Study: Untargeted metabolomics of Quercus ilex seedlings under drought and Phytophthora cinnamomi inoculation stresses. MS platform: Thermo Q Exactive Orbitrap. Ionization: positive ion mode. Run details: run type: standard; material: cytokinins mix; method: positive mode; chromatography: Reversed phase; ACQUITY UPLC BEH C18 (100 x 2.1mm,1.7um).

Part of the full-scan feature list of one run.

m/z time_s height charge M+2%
165.075 3 2.5e5 - -
141.054 4 2.0e5 - -
161.001 5 1.6e5 - -
153.054 5 6.0e5 - -
143.002 5 2.3e5 - -
84.044 5 1.3e5 - -
97.039 5 1.3e5 - -
128.951 7 1.2e6 - -
119.950 7 4.9e5 - -
142.966 7 4.4e5 - -
146.961 7 4.3e5 - -
180.033 7 1.9e5 - -
97.065 7 1.3e5 - -
114.967 7 1.2e5 - -
160.977 8 2.2e5 - -
241.122 9 1.3e5 - -
139.112 10 2.3e5 - -
241.216 10 1.7e5 - -
145.997 10 1.6e5 - -
122.929 10 1.5e5 - -
275.932 10 1.5e5 - -
436.341 10 1.2e5 - -
151.112 10 1.2e5 - -
224.963 11 7.3e5 - -
176.091 11 1.6e5 - -
171.922 11 1.2e5 - -
158.017 12 6.1e5 - -
371.101 12 1.9e5 - -
123.080 12 1.7e5 - -
157.086 12 1.7e5 - -
196.091 12 1.5e5 - -
133.049 12 1.5e5 - -
313.924 12 1.4e5 - -
213.109 12 1.4e5 - -
346.854 12 1.2e5 - -
99.969 12 1.1e5 - -
304.930 13 1.5e5 - -
184.026 13 1.3e5 - -
446.834 13 1.2e5 - -
74.068 13 1.2e5 - -
137.059 14 3.6e5 - -
141.002 14 3.5e5 - -
86.096 14 1.6e5 - -
174.981 14 1.2e5 - -
139.039 15 2.4e5 - -
282.930 15 1.6e5 - -
185.042 15 1.4e5 - -
192.138 15 1.2e5 - -
267.883 15 1.2e5 - -
144.001 16 2.1e5 - -
147.065 16 1.8e5 - -
151.075 16 1.8e5 - -
97.039 16 1.4e5 - -
130.050 16 1.3e5 - -
196.154 17 1.9e5 - -
148.075 17 1.6e5 - -
185.012 18 2.5e5 - -
158.081 18 1.6e5 - -
130.982 19 4.5e5 - -
107.070 19 2.9e5 - -
193.143 19 2.6e5 - -
152.047 20 8.6e5 - -
154.044 20 3.0e5 - -
153.127 20 2.3e5 - -
139.075 20 2.7e5 - -
149.940 20 2.1e5 - -
244.951 20 1.5e5 - -
120.044 20 1.4e5 - -
177.980 21 1.2e6 - -
145.954 21 1.0e6 - -
148.973 21 8.4e5 - -
168.982 21 8.1e5 - -
145.966 21 7.7e5 - -
239.935 21 7.5e5 - -
157.974 21 6.4e5 - -
202.940 21 6.1e5 - -
140.996 21 5.7e5 - -
162.989 21 4.6e5 - -
121.966 21 4.4e5 - -
133.961 21 4.2e5 - -
282.906 21 4.0e5 - -
142.959 21 4.0e5 - -
107.971 21 2.4e5 - -
188.924 21 2.2e5 - -
81.070 21 1.9e5 - -
108.958 22 1.5e6 - -
146.974 22 1.2e6 - -
155.974 22 1.2e6 - -
243.943 22 1.2e6 - -
130.963 22 1.1e6 - -
130.987 22 1.0e6 - -
129.979 22 9.4e5 - -
135.945 22 9.1e5 - -
117.980 22 8.9e5 - -
173.961 22 7.6e5 - -
100.932 22 7.4e5 - -
118.967 22 6.7e5 - -
102.968 22 6.0e5 - -
182.962 22 5.6e5 - -
72.937 22 5.3e5 - -
